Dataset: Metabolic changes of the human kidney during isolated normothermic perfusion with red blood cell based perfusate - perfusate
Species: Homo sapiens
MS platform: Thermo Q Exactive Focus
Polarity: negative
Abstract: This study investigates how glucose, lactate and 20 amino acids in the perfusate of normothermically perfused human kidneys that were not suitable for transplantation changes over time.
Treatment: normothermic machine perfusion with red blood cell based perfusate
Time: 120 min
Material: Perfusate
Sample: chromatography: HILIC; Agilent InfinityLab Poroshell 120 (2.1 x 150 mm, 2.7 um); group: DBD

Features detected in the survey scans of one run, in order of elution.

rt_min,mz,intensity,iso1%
18.24,174.895,1.2e5,-
18.25,119.070,4.6e4,-
18.29,168.988,3.0e4,-
18.30,193.027,3.6e4,-
18.30,125.900,3.4e4,-
18.32,78.958,1.2e5,-
18.33,229.001,8.1e4,-
18.33,276.887,4.9e4,-
18.36,125.900,3.3e4,-
18.37,76.970,7.6e4,-
18.40,138.019,7.1e4,-
18.45,434.832,3.6e4,-
18.46,175.019,9.4e4,-
18.46,135.045,4.6e4,-
18.46,119.070,4.8e4,-
18.47,180.900,9.8e4,12
18.47,276.879,9.1e4,-
18.48,91.031,3.1e4,-
18.50,122.025,3.6e4,-
18.50,125.900,3.5e4,-
18.50,420.924,3.1e4,-
18.51,76.970,7.2e4,-
18.54,91.031,3.0e4,-
18.55,78.959,7.6e4,-
18.55,167.987,4.9e4,-
18.56,125.900,3.2e4,-
18.59,174.899,4.2e4,-
18.61,130.060,3.0e4,-
18.63,96.977,1.2e5,-
18.63,324.937,6.0e4,-
18.63,125.900,3.8e4,-
18.64,430.836,7.6e4,-
18.64,140.986,9.4e4,-
18.64,372.867,4.6e4,-
18.66,76.970,8.1e4,-
18.66,334.848,2.2e5,-
18.66,254.930,6.4e4,-
18.66,119.001,5.2e4,-
18.66,266.908,3.1e4,-
18.66,228.009,3.1e4,-
18.68,372.970,3.5e4,-
18.69,368.943,7.1e4,-
18.69,353.858,6.0e4,-
18.69,335.848,4.0e4,-
18.69,174.893,6.8e4,-
18.69,254.938,4.3e4,-
18.71,168.980,1.5e5,-
18.71,159.077,3.1e4,-
18.72,76.970,7.7e4,-
18.74,167.983,2.1e5,-
18.74,408.888,1.1e5,-
18.74,236.920,7.7e4,-
18.74,390.877,7.0e4,-
18.74,412.826,4.2e4,-
18.74,342.947,4.1e4,-
18.75,76.970,7.1e4,-
18.75,344.997,4.5e4,-
18.75,306.926,3.1e4,-
18.75,265.147,7.8e4,-
18.75,313.900,4.5e4,-
18.75,348.921,3.3e4,-
18.76,331.910,7.6e4,-
18.78,76.970,9.5e4,-
18.78,356.907,5.1e4,-
18.79,294.890,1.4e5,-
18.79,332.083,1.3e5,-
18.79,235.922,1.0e5,-
18.79,125.900,3.3e4,-
18.80,245.015,1.1e5,-
18.80,298.894,3.9e4,-
18.80,294.993,9.8e4,-
18.82,76.970,8.4e4,-
18.83,118.999,5.0e4,-
18.83,174.895,7.0e4,-
18.85,158.952,3.7e4,-
18.86,76.970,9.0e4,-
18.86,125.900,3.3e4,-
18.87,114.936,3.6e4,-
18.89,136.991,6.8e4,-
18.89,288.949,3.4e4,-
18.90,196.895,9.0e4,-
18.90,156.005,1.8e5,-
18.91,428.910,4.3e4,-
18.91,175.018,5.7e4,-
18.91,119.070,5.2e4,-
18.91,78.958,4.8e4,-
18.91,314.897,3.6e4,-
18.91,174.892,3.5e4,-
18.91,79.956,3.2e4,-
18.93,157.005,1.1e5,-
18.94,175.020,4.9e4,-
18.94,91.031,3.1e4,-
18.95,294.831,4.2e4,-
18.95,125.900,3.7e4,-
18.95,76.970,8.7e4,-
18.95,350.860,4.9e4,-
18.98,96.977,1.2e5,-
18.98,156.012,6.4e4,-
18.98,309.173,3.0e4,-
18.98,119.071,3.9e4,-
